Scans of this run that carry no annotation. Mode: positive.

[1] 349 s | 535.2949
peak 185.0653 83, peak 244.1634 64, peak 247.0453 63, peak 262.9188 77, peak 269.1304 59, peak 281.0991 87, peak 311.2054 59, peak 327.1180 65, peak 330.9128 83, peak 341.1238 65, peak 367.1414 109, peak 373.2454 61, peak 414.2393 59, peak 415.0214 61, peak 428.1753 66, peak 457.9607 61, peak 533.2951 68, peak 535.2893 1000

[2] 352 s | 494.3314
peak 104.1043 295, peak 105.1069 106, peak 111.0811 105, peak 149.0841 108, peak 157.1088 200, peak 159.1161 100, peak 161.1370 98, peak 162.1123 100, peak 184.0732 1000, peak 190.0443 100, peak 211.0397 111, peak 236.1520 141, peak 281.2560 198, peak 288.2609 110, peak 371.0479 100, peak 380.2669 113, peak 405.2531 106, peak 476.3131 106

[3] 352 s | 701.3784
peak 127.1075 183, peak 130.9962 215, peak 219.0154 179, peak 226.9591 358, peak 313.1313 179, peak 313.2511 201, peak 358.1769 272, peak 403.2336 176, peak 409.2103 237, peak 477.1993 172, peak 525.3218 183, peak 532.2875 208, peak 532.7839 179, peak 535.2916 204, peak 536.2850 183, peak 595.2118 258, peak 637.2274 208, peak 701.3680 1000

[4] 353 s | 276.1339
peak 93.0689 153, peak 95.0864 165, peak 97.0260 179, peak 107.0839 181, peak 115.0220 194, peak 119.0835 292, peak 131.0012 1000, peak 131.0819 154, peak 143.0024 165, peak 147.0321 188, peak 149.0096 412, peak 156.0335 608, peak 177.0048 159, peak 191.0188 213, peak 195.1037 162, peak 203.0234 147, peak 205.0345 154, peak 217.0360 196

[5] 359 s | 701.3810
peak 104.1047 330, peak 161.1312 173, peak 203.1475 188, peak 261.1478 151, peak 270.2352 139, peak 294.9366 139, peak 310.1847 162, peak 378.1522 165, peak 385.1194 156, peak 391.1930 176, peak 391.2757 142, peak 457.1308 148, peak 507.2558 145, peak 526.7708 219, peak 548.7892 156, peak 566.3221 202, peak 567.3425 196, peak 701.3758 1000

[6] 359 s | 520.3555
peak 68.9063 59, peak 98.9809 57, peak 105.1103 58, peak 124.9986 55, peak 145.1116 69, peak 184.0723 595, peak 213.0228 70, peak 214.1047 68, peak 236.1492 263, peak 237.1625 57, peak 245.1971 60, peak 261.1425 62, peak 281.1629 56, peak 358.9433 59, peak 382.2055 63, peak 418.2552 62, peak 463.3387 60, peak 520.3614 1000

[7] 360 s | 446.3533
peak 144.1022 178, peak 158.9732 58, peak 163.0720 51, peak 164.9964 63, peak 190.0941 51, peak 200.1234 51, peak 223.1648 55, peak 236.1139 51, peak 236.1490 1000, peak 236.1849 60, peak 237.1534 50, peak 238.1502 51, peak 274.1026 54, peak 285.1814 58, peak 329.1517 51, peak 341.2749 82, peak 413.2269 52, peak 428.3347 240

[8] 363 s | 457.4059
peak 107.9696 203, peak 112.0790 224, peak 116.0702 1000, peak 117.0727 158, peak 127.0718 163, peak 141.0878 142, peak 149.1329 142, peak 158.0812 908, peak 235.0721 142, peak 236.1352 182, peak 282.2756 242, peak 342.0429 142, peak 363.3222 163, peak 373.1461 150, peak 380.3141 589, peak 381.3200 255, peak 398.3253 442, peak 399.3312 432

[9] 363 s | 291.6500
peak 98.9768 350, peak 104.1055 568, peak 107.0481 266, peak 112.9911 474, peak 119.0844 290, peak 129.0708 296, peak 131.0020 571, peak 133.0981 341, peak 148.0388 236, peak 161.0905 242, peak 162.9479 296, peak 168.0887 236, peak 184.0734 1000, peak 192.9574 296, peak 198.9725 423, peak 210.9676 233, peak 226.0141 360, peak 258.0432 299

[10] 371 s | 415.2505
peak 127.9979 196, peak 133.0616 199, peak 133.1028 183, peak 150.1297 572, peak 171.1030 180, peak 182.1580 222, peak 212.9441 186, peak 219.0542 209, peak 235.0631 225, peak 244.0948 173, peak 249.0104 199, peak 277.1259 180, peak 278.0842 203, peak 286.1839 186, peak 289.1522 173, peak 305.2061 239, peak 337.1981 173, peak 415.2484 1000

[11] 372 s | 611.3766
peak 135.0039 39, peak 166.9348 37, peak 206.1252 35, peak 229.1386 54, peak 281.1859 36, peak 289.1552 34, peak 307.1527 35, peak 324.9048 43, peak 344.1481 46, peak 345.2031 1000, peak 346.2034 253, peak 346.7744 36, peak 347.2189 141, peak 349.1950 43, peak 409.1871 36, peak 461.1901 42, peak 495.2452 41, peak 531.8710 38

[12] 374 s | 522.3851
peak 129.0925 42, peak 184.0767 117, peak 203.1828 46, peak 236.1419 46, peak 244.9199 38, peak 251.1194 38, peak 255.1662 45, peak 266.2554 38, peak 287.2155 61, peak 308.2914 43, peak 339.1347 45, peak 339.2850 45, peak 349.1361 60, peak 360.1888 39, peak 363.1760 47, peak 393.2586 45, peak 417.2953 45, peak 522.3783 1000

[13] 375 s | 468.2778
peak 113.0606 66, peak 166.0856 85, peak 179.0651 72, peak 194.9352 72, peak 236.1493 66, peak 282.1987 64, peak 296.1656 72, peak 312.1943 220, peak 325.1830 105, peak 338.2136 116, peak 356.2203 310, peak 357.2265 120, peak 406.2736 175, peak 424.2840 595, peak 425.2805 197, peak 426.2932 65, peak 450.2581 161, peak 468.2708 1000

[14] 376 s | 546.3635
peak 104.1079 268, peak 146.9850 248, peak 184.0726 1000, peak 187.1480 77, peak 200.1323 71, peak 247.0051 93, peak 277.1762 64, peak 307.1639 70, peak 339.2952 88, peak 340.2870 82, peak 347.2238 74, peak 372.2851 64, peak 428.2337 65, peak 457.2828 69, peak 485.2655 238, peak 486.2662 159, peak 544.3325 78, peak 546.3585 254

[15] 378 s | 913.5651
peak 231.1227 113, peak 331.1777 122, peak 342.2280 100, peak 384.9675 120, peak 413.9849 105, peak 424.2809 107, peak 468.2728 1000, peak 468.4023 107, peak 469.2731 257, peak 471.2834 109, peak 480.2018 146, peak 509.9116 105, peak 553.4012 107, peak 557.8110 102, peak 595.2520 124, peak 601.2626 111, peak 602.2646 109, peak 757.9435 115

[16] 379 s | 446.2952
peak 107.0843 194, peak 109.1001 178, peak 113.0589 1000, peak 114.0635 266, peak 115.0812 284, peak 126.1001 188, peak 133.0999 200, peak 139.0772 231, peak 145.1090 175, peak 147.1178 172, peak 164.1412 222, peak 165.1601 194, peak 171.1161 266, peak 205.1292 175, peak 247.1484 184, peak 254.1696 200, peak 357.1804 184, peak 365.1913 175

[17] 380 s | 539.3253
peak 109.1016 729, peak 173.1290 700, peak 200.9433 957, peak 203.0517 800, peak 222.1637 857, peak 236.1320 743, peak 255.1337 872, peak 259.0780 1000, peak 269.1658 843, peak 282.1844 714, peak 285.0299 900, peak 305.1362 714, peak 337.1612 772, peak 355.1892 729, peak 357.1466 1000, peak 473.2562 885, peak 522.3026 700, peak 537.2927 800

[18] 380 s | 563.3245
peak 167.0658 108, peak 183.9970 127, peak 184.0726 119, peak 185.0785 114, peak 207.1205 123, peak 240.2417 231, peak 254.9081 138, peak 288.9157 110, peak 314.2632 131, peak 383.1529 131, peak 391.2472 106, peak 413.1051 119, peak 413.1617 127, peak 430.5004 123, peak 479.1889 138, peak 494.2663 108, peak 521.2189 211, peak 563.3188 1000

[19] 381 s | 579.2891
peak 149.0206 66, peak 169.0450 48, peak 212.9822 60, peak 230.9925 126, peak 249.0041 104, peak 313.2626 33, peak 315.1905 36, peak 341.0460 90, peak 350.3119 27, peak 353.2661 1000, peak 354.2711 217, peak 355.2645 59, peak 395.2719 76, peak 417.2747 27, peak 445.2963 29, peak 461.2802 45, peak 469.2434 31, peak 579.2810 103

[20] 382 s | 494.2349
peak 116.0355 65, peak 127.0775 76, peak 143.0213 69, peak 262.1409 165, peak 263.1370 57, peak 267.0653 58, peak 292.1302 63, peak 299.2484 74, peak 331.2061 58, peak 338.2088 113, peak 374.1884 93, peak 375.1909 68, peak 398.2307 194, peak 434.2056 1000, peak 435.2094 214, peak 436.2046 319, peak 437.2058 151, peak 437.2433 64

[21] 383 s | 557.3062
peak 95.0858 97, peak 109.1004 293, peak 123.1165 85, peak 169.1613 60, peak 173.0820 60, peak 184.0680 59, peak 221.2259 58, peak 239.2361 675, peak 240.2402 92, peak 257.2495 123, peak 258.2478 103, peak 275.2557 86, peak 299.0829 59, peak 313.2738 1000, peak 314.2749 337, peak 375.1389 57, peak 474.2529 58, peak 555.2641 70

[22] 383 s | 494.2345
peak 127.0766 156, peak 138.0665 194, peak 206.9632 153, peak 249.9219 189, peak 262.1439 339, peak 278.1438 166, peak 288.9411 204, peak 338.2107 513, peak 341.1951 186, peak 347.2144 281, peak 374.1912 184, peak 375.0349 163, peak 381.2308 168, peak 434.2056 1000, peak 434.2742 158, peak 435.2069 247, peak 436.1997 635, peak 494.2305 293

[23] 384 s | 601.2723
peak 123.1206 380, peak 131.0827 480, peak 158.9980 380, peak 159.9958 400, peak 221.1531 393, peak 225.1517 393, peak 233.1442 380, peak 275.0419 513, peak 278.1400 413, peak 280.1483 387, peak 287.1537 380, peak 293.0540 1000, peak 294.0454 460, peak 320.1896 440, peak 343.0258 400, peak 390.9122 387, peak 470.1435 440, peak 556.2785 400

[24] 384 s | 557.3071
peak 110.0223 167, peak 221.2237 248, peak 239.2343 1000, peak 241.0964 214, peak 257.2468 165, peak 275.1871 182, peak 313.2735 393, peak 318.1381 167, peak 331.2845 158, peak 332.2817 165, peak 337.1548 201, peak 341.1542 216, peak 342.1645 204, peak 344.1768 187, peak 437.2151 167, peak 441.2028 172, peak 555.3168 226, peak 555.3723 158

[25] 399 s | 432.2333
peak 76.8917 78, peak 98.9947 73, peak 110.0768 73, peak 147.0816 73, peak 149.0141 73, peak 177.9971 73, peak 226.9147 79, peak 242.1709 80, peak 261.0812 96, peak 287.2219 73, peak 337.2882 78, peak 363.1904 225, peak 364.1918 83, peak 396.2537 273, peak 409.1672 75, peak 429.3139 176, peak 430.3318 109, peak 432.2290 1000

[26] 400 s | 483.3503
peak 104.1087 103, peak 109.1018 121, peak 173.0900 103, peak 187.1558 107, peak 194.9932 113, peak 240.8934 134, peak 272.9376 117, peak 281.0359 126, peak 285.1547 101, peak 313.2802 115, peak 334.0990 113, peak 357.1769 99, peak 361.2147 123, peak 363.4250 103, peak 375.1739 107, peak 430.3483 99, peak 453.9912 99, peak 483.3446 1000

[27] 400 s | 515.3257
peak 104.1188 164, peak 128.9545 179, peak 158.0612 158, peak 160.1070 167, peak 205.1236 185, peak 220.8726 152, peak 230.9256 167, peak 239.1021 152, peak 252.1397 269, peak 286.2783 170, peak 293.1583 167, peak 359.2070 167, peak 375.1800 218, peak 380.2331 158, peak 423.2366 164, peak 459.2647 316, peak 498.4305 173, peak 515.3182 1000

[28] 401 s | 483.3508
peak 155.0727 187, peak 173.1344 180, peak 178.9608 206, peak 183.1397 222, peak 264.1579 187, peak 271.1812 180, peak 272.8914 196, peak 283.2755 164, peak 349.2507 264, peak 357.1727 164, peak 372.1843 203, peak 375.1775 170, peak 423.2064 167, peak 423.3210 196, peak 449.0178 177, peak 464.2381 158, peak 481.2815 386, peak 483.3464 1000

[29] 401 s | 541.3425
peak 114.0927 261, peak 119.0866 333, peak 135.0038 314, peak 151.1620 290, peak 197.0828 377, peak 200.0473 285, peak 200.9547 266, peak 213.1096 290, peak 251.1284 314, peak 271.0927 285, peak 272.9374 285, peak 281.1725 290, peak 345.2047 270, peak 392.8672 444, peak 444.2481 324, peak 454.3005 295, peak 483.3409 1000, peak 498.3566 469

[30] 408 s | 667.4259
peak 158.9585 145, peak 209.1081 138, peak 293.0498 131, peak 296.1652 138, peak 307.2407 191, peak 317.7208 157, peak 319.1414 138, peak 326.8925 150, peak 334.8713 121, peak 345.2030 1000, peak 345.7272 136, peak 346.2103 177, peak 348.6606 162, peak 355.1117 133, peak 373.2304 145, peak 563.1824 123, peak 618.2330 131, peak 644.1976 121

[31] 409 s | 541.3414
peak 158.9609 46, peak 194.1107 44, peak 200.9490 55, peak 201.9693 63, peak 226.9451 69, peak 281.2599 51, peak 299.1937 44, peak 318.1394 44, peak 368.9746 60, peak 373.2302 47, peak 398.2195 57, peak 417.8079 50, peak 423.1336 48, peak 451.2186 43, peak 451.2651 48, peak 475.2947 47, peak 539.3521 58, peak 541.3348 1000

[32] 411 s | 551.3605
peak 112.9518 183, peak 184.0688 123, peak 194.9430 115, peak 198.1909 171, peak 241.0817 137, peak 242.9456 113, peak 262.9172 125, peak 288.9241 154, peak 349.2135 113, peak 375.1852 130, peak 410.3593 118, peak 481.2652 192, peak 482.2831 154, peak 483.2407 199, peak 509.3621 118, peak 519.2653 142, peak 549.2032 324, peak 551.3544 1000

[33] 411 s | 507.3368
peak 113.0661 79, peak 123.0546 105, peak 127.0651 85, peak 148.9945 82, peak 159.9558 97, peak 201.1043 85, peak 284.9998 85, peak 301.9360 97, peak 313.8015 79, peak 383.1489 81, peak 388.2183 85, peak 406.8513 79, peak 423.8084 108, peak 450.2575 87, peak 467.2876 106, peak 467.3443 94, peak 468.3474 90, peak 507.3298 1000

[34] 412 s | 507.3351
peak 113.0916 88, peak 142.0566 116, peak 145.0684 123, peak 175.1174 104, peak 176.9050 102, peak 187.0579 111, peak 189.0667 91, peak 265.0647 86, peak 288.9144 82, peak 308.8925 91, peak 345.9048 84, peak 392.1658 89, peak 442.8739 82, peak 449.2722 164, peak 463.3134 184, peak 467.3141 86, peak 487.2133 84, peak 507.3281 1000

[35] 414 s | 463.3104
peak 111.0817 108, peak 119.0457 138, peak 121.0650 117, peak 135.0019 112, peak 161.0582 114, peak 161.1036 123, peak 192.1058 114, peak 216.0928 114, peak 219.0342 110, peak 229.1844 104, peak 253.1929 110, peak 281.1166 142, peak 295.0396 112, peak 363.2628 106, peak 377.2052 112, peak 419.1763 129, peak 455.2357 131, peak 463.3060 1000

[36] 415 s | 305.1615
peak 105.0689 176, peak 112.9905 164, peak 116.0553 179, peak 121.0281 179, peak 121.0631 176, peak 129.0726 167, peak 131.0810 158, peak 133.0644 299, peak 133.1060 158, peak 155.0562 200, peak 157.1050 167, peak 159.0869 227, peak 175.0654 278, peak 177.1293 212, peak 187.1022 170, peak 188.0972 191, peak 234.1619 173, peak 305.1602 1000

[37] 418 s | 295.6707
peak 155.0533 267, peak 158.0562 255, peak 163.0035 250, peak 164.0597 260, peak 167.0390 506, peak 171.0647 580, peak 175.1087 272, peak 179.0879 329, peak 182.0787 258, peak 185.0495 336, peak 199.1126 346, peak 203.0606 379, peak 233.1233 253, peak 243.1264 465, peak 252.1356 1000, peak 253.1403 291, peak 261.1435 346, peak 279.0916 246

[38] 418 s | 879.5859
peak 173.1320 84, peak 189.1680 90, peak 259.1298 78, peak 294.9417 100, peak 315.1218 79, peak 429.3252 79, peak 451.2813 1000, peak 451.4254 85, peak 452.2843 359, peak 452.8450 72, peak 453.2883 91, peak 454.3181 101, peak 469.2919 262, peak 542.2581 74, peak 659.1230 82, peak 826.2110 74, peak 876.4650 88, peak 877.4761 99

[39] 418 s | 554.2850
peak 104.1108 162, peak 135.0040 118, peak 174.9541 108, peak 262.1049 118, peak 359.2109 114, peak 469.2953 130, peak 503.2683 292, peak 513.2428 352, peak 517.2626 110, peak 521.2770 1000, peak 522.2834 128, peak 531.2599 326, peak 531.4998 112, peak 532.2679 214, peak 533.3011 142, peak 540.7529 112, peak 549.2794 178, peak 550.2822 190

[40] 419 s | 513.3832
peak 104.1070 135, peak 114.0565 48, peak 223.0636 42, peak 273.1313 45, peak 277.1489 50, peak 296.1678 51, peak 346.2297 43, peak 348.8788 50, peak 359.1991 56, peak 375.1697 48, peak 407.1926 44, peak 429.3452 43, peak 452.2073 52, peak 452.2793 45, peak 468.2604 42, peak 509.2934 54, peak 511.3922 48, peak 513.3760 1000

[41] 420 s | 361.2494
peak 93.0701 140, peak 100.9348 146, peak 102.0234 201, peak 102.9533 161, peak 104.9666 578, peak 122.9778 404, peak 165.0219 140, peak 175.0408 73, peak 184.2051 152, peak 226.9505 158, peak 233.0808 140, peak 252.1418 131, peak 267.1681 155, peak 290.9303 137, peak 346.1890 109, peak 359.2331 167, peak 361.2463 1000

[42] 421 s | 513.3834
peak 109.0995 156, peak 168.9635 167, peak 236.1493 233, peak 264.1189 161, peak 271.1318 150, peak 304.1185 189, peak 304.9659 150, peak 346.9038 175, peak 355.1555 150, peak 365.1415 178, peak 367.1848 147, peak 377.2617 181, peak 378.1939 142, peak 483.2229 147, peak 496.3955 183, peak 510.2981 147, peak 511.3079 214, peak 513.3760 1000

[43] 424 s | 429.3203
peak 122.1011 129, peak 133.1062 195, peak 135.1224 230, peak 139.0739 206, peak 151.1187 140, peak 159.1188 219, peak 175.1461 193, peak 187.1493 200, peak 196.0710 158, peak 199.1467 200, peak 201.1630 154, peak 203.1425 134, peak 203.1757 136, peak 267.2443 132, peak 283.2438 254, peak 284.2411 156, peak 391.3370 182, peak 429.3186 1000

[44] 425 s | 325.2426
peak 105.0734 335, peak 107.0863 165, peak 109.0963 141, peak 125.0963 153, peak 129.0653 144, peak 131.0824 182, peak 145.0980 217, peak 151.1033 151, peak 164.1217 238, peak 173.1404 153, peak 185.1246 149, peak 187.0686 163, peak 193.0995 210, peak 206.1337 170, peak 221.1653 163, peak 224.1410 175, peak 251.1284 146, peak 293.2093 1000

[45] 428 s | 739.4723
peak 221.1153 624, peak 226.9519 764, peak 288.1538 806, peak 297.2402 1000, peak 298.0344 506, peak 298.1650 527, peak 298.2578 516, peak 310.9106 538, peak 311.2581 527, peak 323.1677 806, peak 340.8997 495, peak 341.2048 538, peak 386.1785 549, peak 399.2556 473, peak 541.2668 506, peak 558.2897 549, peak 627.3709 484, peak 737.3997 527

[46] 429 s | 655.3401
peak 106.0777 140, peak 149.0969 148, peak 197.0835 143, peak 211.1390 163, peak 235.2559 153, peak 278.1545 115, peak 291.1959 125, peak 297.0700 158, peak 346.2084 130, peak 353.2165 128, peak 361.2360 168, peak 370.2335 117, peak 431.8697 145, peak 453.1570 115, peak 464.7583 163, peak 475.3295 122, peak 597.3804 122, peak 655.3336 1000

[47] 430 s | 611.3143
peak 161.1386 48, peak 169.0967 42, peak 173.0795 49, peak 200.9492 43, peak 209.1393 53, peak 235.1261 43, peak 278.1905 46, peak 283.1786 37, peak 304.9941 39, peak 354.9348 40, peak 384.2291 46, peak 399.1129 38, peak 424.8172 44, peak 455.0647 36, peak 486.9231 39, peak 595.2993 39, peak 609.2877 44, peak 611.3055 1000

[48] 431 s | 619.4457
peak 109.1003 1000, peak 135.0865 470, peak 147.0803 417, peak 151.0716 287, peak 155.0874 283, peak 185.1275 331, peak 186.0982 274, peak 209.1252 352, peak 217.1439 274, peak 221.1714 274, peak 225.1276 409, peak 248.1463 291, peak 250.1750 309, peak 262.9206 387, peak 300.2061 465, peak 321.1816 665, peak 429.2822 270, peak 598.3889 300

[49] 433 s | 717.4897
peak 100.1080 302, peak 194.1204 346, peak 212.1273 561, peak 242.1711 329, peak 311.2314 396, peak 325.2165 554, peak 329.2133 349, peak 339.2228 426, peak 343.2263 319, peak 452.3109 574, peak 470.3293 497, peak 471.3313 399, peak 472.3302 262, peak 573.3566 349, peak 604.4139 265, peak 689.4748 289, peak 690.4865 480, peak 717.4817 1000

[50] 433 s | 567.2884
peak 158.9656 468, peak 203.0789 421, peak 210.8983 429, peak 226.9533 1000, peak 230.1425 564, peak 264.1381 452, peak 270.1817 413, peak 321.2555 436, peak 366.9042 421, peak 467.1967 484, peak 468.3589 429, peak 527.3033 666, peak 528.3079 413, peak 535.2628 429, peak 543.3046 468, peak 545.2980 746, peak 546.3210 508, peak 547.3143 556

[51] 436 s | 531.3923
peak 189.0327 746, peak 191.1016 687, peak 199.1354 656, peak 200.9538 1000, peak 207.1312 881, peak 258.1009 985, peak 272.1738 761, peak 274.9092 656, peak 277.1212 821, peak 305.0760 746, peak 329.6667 687, peak 333.1557 1000, peak 380.2077 806, peak 463.1218 791, peak 472.2418 970, peak 472.3197 672, peak 491.0794 821, peak 496.8651 791

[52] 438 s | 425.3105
peak 93.0692 351, peak 121.0636 902, peak 135.0269 228, peak 135.0805 225, peak 147.0815 528, peak 149.1283 402, peak 151.1742 250, peak 155.0875 212, peak 159.0820 380, peak 161.0946 335, peak 163.1123 310, peak 163.1467 1000, peak 164.1436 218, peak 173.0948 718, peak 213.1327 228, peak 297.2242 386, peak 323.2227 218, peak 357.2440 304

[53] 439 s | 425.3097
peak 95.0852 396, peak 121.0650 1000, peak 121.0965 304, peak 131.0857 245, peak 133.0635 216, peak 147.0787 330, peak 147.1151 212, peak 149.0960 225, peak 159.1131 278, peak 161.0940 314, peak 163.1117 222, peak 163.1445 644, peak 164.1480 373, peak 173.0937 297, peak 175.1508 216, peak 199.1469 212, peak 281.2249 288, peak 298.2323 209

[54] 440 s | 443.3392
peak 109.1028 954, peak 135.1128 918, peak 137.1328 545, peak 142.0196 654, peak 145.1004 545, peak 149.1292 1000, peak 160.1230 591, peak 161.1270 573, peak 168.9346 527, peak 169.0096 618, peak 170.1162 545, peak 213.1581 818, peak 214.9215 691, peak 233.1851 545, peak 272.1825 527, peak 281.9514 646, peak 327.1694 564, peak 349.1434 582

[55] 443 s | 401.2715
peak 111.0079 109, peak 114.1011 97, peak 123.0148 116, peak 132.0074 109, peak 157.0767 100, peak 172.9432 118, peak 175.1198 163, peak 225.0208 111, peak 227.0554 147, peak 263.1818 147, peak 274.1881 107, peak 287.1307 121, peak 303.1926 114, peak 305.1294 121, peak 307.9973 133, peak 313.1847 114, peak 399.1603 107, peak 399.3064 1000

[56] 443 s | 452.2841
peak 139.0130 363, peak 148.0800 296, peak 161.1309 324, peak 173.0741 313, peak 179.0846 274, peak 204.0985 436, peak 216.0160 274, peak 223.1409 291, peak 244.1257 302, peak 262.8913 374, peak 272.1520 285, peak 294.0753 324, peak 309.1880 330, peak 310.1790 285, peak 339.2806 285, peak 341.2246 279, peak 354.3123 296, peak 408.2871 1000

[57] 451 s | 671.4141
peak 151.1297 99, peak 158.9701 89, peak 176.0396 88, peak 188.1529 88, peak 189.1670 94, peak 209.1499 88, peak 225.1006 102, peak 226.9977 114, peak 255.2125 88, peak 288.9435 86, peak 301.2368 91, peak 335.2590 89, peak 347.1938 1000, peak 348.1949 190, peak 399.2186 91, peak 451.1653 85, peak 649.4158 191, peak 650.3862 88

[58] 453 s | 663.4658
peak 109.0998 47, peak 158.9709 73, peak 218.1129 35, peak 226.9539 39, peak 273.0308 52, peak 274.0338 40, peak 277.1063 40, peak 323.2017 111, peak 331.2249 667, peak 332.2227 138, peak 332.3989 34, peak 351.0202 34, peak 355.2239 1000, peak 356.2285 339, peak 357.2324 86, peak 383.2742 37, peak 507.1374 37, peak 573.3582 35

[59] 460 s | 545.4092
peak 135.0519 640, peak 144.0387 1000, peak 157.0961 707, peak 171.1024 613, peak 195.0730 666, peak 238.9441 693, peak 240.1454 653, peak 255.0948 627, peak 272.9298 600, peak 331.2299 693, peak 351.3503 600, peak 368.8998 666, peak 394.8920 760, peak 452.3285 587, peak 464.8112 547, peak 489.2513 680, peak 532.6448 627, peak 543.4054 613

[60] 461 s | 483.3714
peak 164.9273 20, peak 173.1317 21, peak 176.0771 24, peak 198.9874 18, peak 256.1489 24, peak 263.1076 19, peak 278.9110 18, peak 347.1964 51, peak 351.1761 28, peak 399.1881 20, peak 421.2351 22, peak 449.3104 23, peak 452.3385 26, peak 458.3264 19, peak 480.8853 21, peak 481.2476 18, peak 481.3663 20, peak 483.3664 1000

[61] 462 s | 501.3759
peak 158.9605 58, peak 211.0228 75, peak 215.0168 72, peak 260.0721 81, peak 263.1205 69, peak 279.1504 101, peak 285.2048 85, peak 300.9097 78, peak 333.1862 69, peak 347.1931 74, peak 349.0609 59, peak 364.2256 94, peak 402.1799 64, peak 423.4315 58, peak 424.8332 82, peak 483.3500 58, peak 499.3278 153, peak 501.3735 1000

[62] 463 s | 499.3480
peak 136.0765 577, peak 158.9586 1000, peak 165.1292 423, peak 189.1292 539, peak 226.9461 385, peak 249.1420 529, peak 262.9331 519, peak 281.9503 548, peak 298.9208 529, peak 299.1858 644, peak 300.1815 404, peak 325.2669 471, peak 396.1319 385, peak 399.1918 500, peak 457.2871 519, peak 461.3092 442, peak 483.2534 423, peak 497.3553 423

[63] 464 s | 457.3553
peak 140.9675 71, peak 153.0275 85, peak 164.1565 79, peak 165.0886 101, peak 221.0797 76, peak 226.9118 90, peak 276.1925 90, peak 288.9176 81, peak 295.2098 78, peak 297.2583 76, peak 324.8691 85, peak 331.2169 161, peak 333.2193 90, peak 374.3109 115, peak 426.1597 81, peak 455.1667 97, peak 455.2813 83, peak 457.3492 1000

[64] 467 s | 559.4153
peak 200.9489 553, peak 210.0293 476, peak 220.9402 621, peak 226.9503 505, peak 231.0946 524, peak 278.9208 553, peak 290.9300 485, peak 292.8954 660, peak 306.2183 495, peak 347.0483 485, peak 348.6964 971, peak 444.2994 476, peak 502.2894 476, peak 527.3860 1000, peak 528.3805 495, peak 529.3793 651, peak 530.4117 651, peak 557.3718 495

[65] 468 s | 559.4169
peak 106.0672 588, peak 118.0723 529, peak 135.0015 412, peak 135.0917 412, peak 158.9706 538, peak 200.9547 437, peak 296.1541 471, peak 329.1913 420, peak 363.0871 437, peak 374.2027 496, peak 515.1637 437, peak 517.2437 496, peak 525.3456 487, peak 527.3907 681, peak 528.3972 798, peak 529.3889 1000, peak 557.3534 429, peak 557.4000 571

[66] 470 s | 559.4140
peak 158.9608 133, peak 177.1139 146, peak 200.9545 122, peak 226.9475 124, peak 293.1410 109, peak 346.1630 109, peak 348.2026 112, peak 415.3048 122, peak 445.3057 137, peak 495.3557 155, peak 513.7960 107, peak 515.2767 114, peak 526.3749 206, peak 530.3906 107, peak 531.1412 131, peak 557.3920 1000, peak 557.4756 129, peak 559.4061 654

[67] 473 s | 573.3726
peak 125.1315 569, peak 216.9231 800, peak 226.9620 615, peak 285.1703 1000, peak 335.2190 539, peak 343.2023 846, peak 349.2014 662, peak 350.2039 738, peak 372.6631 954, peak 417.2972 646, peak 507.2963 769, peak 511.2891 554, peak 530.2271 800, peak 531.2649 569, peak 541.3383 631, peak 549.3368 662, peak 557.3841 754, peak 571.2899 508

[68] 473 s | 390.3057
peak 107.0859 193, peak 112.9916 189, peak 121.0993 258, peak 150.1209 204, peak 163.0409 215, peak 172.0409 218, peak 174.0699 204, peak 210.1586 225, peak 223.0569 218, peak 230.1179 182, peak 343.0474 287, peak 343.1951 1000, peak 344.1959 502, peak 345.1964 189, peak 349.1974 178, peak 361.2099 294, peak 379.2154 211, peak 388.3307 185

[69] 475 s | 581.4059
peak 107.0843 346, peak 109.1006 1000, peak 121.1000 297, peak 127.1141 383, peak 133.1011 326, peak 135.1138 283, peak 137.0957 320, peak 157.1018 294, peak 169.1008 320, peak 185.1330 737, peak 197.1313 377, peak 209.1337 400, peak 211.1488 309, peak 227.1397 266, peak 249.1593 312, peak 251.1772 300, peak 264.1857 343, peak 277.1998 337

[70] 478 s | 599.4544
peak 158.9665 135, peak 186.0926 97, peak 200.9435 76, peak 230.0945 92, peak 235.1759 85, peak 260.1557 89, peak 262.9194 85, peak 319.1945 350, peak 320.1946 82, peak 325.2090 140, peak 330.9124 76, peak 337.2051 207, peak 356.7516 82, peak 443.3132 77, peak 445.0497 95, peak 508.5988 101, peak 557.2878 95, peak 599.4489 1000

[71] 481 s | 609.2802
peak 158.9682 59, peak 200.9514 150, peak 245.1915 60, peak 336.9269 68, peak 476.2117 68, peak 486.2269 65, peak 517.2280 63, peak 531.2479 156, peak 541.2201 65, peak 549.2368 79, peak 550.2493 87, peak 551.2709 69, peak 583.3535 63, peak 591.2617 362, peak 592.2647 176, peak 593.2635 84, peak 594.2539 76, peak 609.2737 1000

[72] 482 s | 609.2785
peak 109.0981 62, peak 200.9526 148, peak 201.9500 78, peak 226.9532 72, peak 323.1581 70, peak 336.9347 87, peak 415.2501 63, peak 472.1598 61, peak 503.2607 61, peak 531.2406 140, peak 533.2742 61, peak 550.2572 68, peak 551.2809 68, peak 559.2446 102, peak 577.2486 72, peak 591.2603 306, peak 592.2659 231, peak 609.2728 1000

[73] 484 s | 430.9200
peak 157.0912 140, peak 158.9609 1000, peak 165.0956 125, peak 187.1088 50, peak 226.9169 50, peak 226.9528 70, peak 227.1328 50, peak 271.1967 198, peak 300.1981 87, peak 315.1416 152, peak 317.1419 166, peak 324.8642 117, peak 325.3343 134, peak 393.2249 114, peak 429.2384 114, peak 429.2655 160, peak 429.2944 292, peak 429.3315 160

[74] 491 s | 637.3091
peak 119.0856 91, peak 147.1140 80, peak 226.9465 226, peak 240.0455 77, peak 260.9887 81, peak 337.0207 104, peak 362.9096 96, peak 393.0765 286, peak 394.0915 113, peak 486.2073 79, peak 525.1683 209, peak 526.1855 109, peak 553.2803 77, peak 561.2193 94, peak 581.2393 1000, peak 582.2415 212, peak 583.2292 113, peak 583.2478 80

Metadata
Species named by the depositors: Scleractinia
Mass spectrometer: maXis
Preparation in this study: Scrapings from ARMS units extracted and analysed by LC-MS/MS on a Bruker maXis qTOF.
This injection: method: maXis qTOF LC-MS; setting: coral reef with pH gradient, Papua New Guinea; material: ARMS unit scrapings
Title: Papua New Guinea pH gradient ARMS
Keywords: marine, coral, ARMS
MassIVE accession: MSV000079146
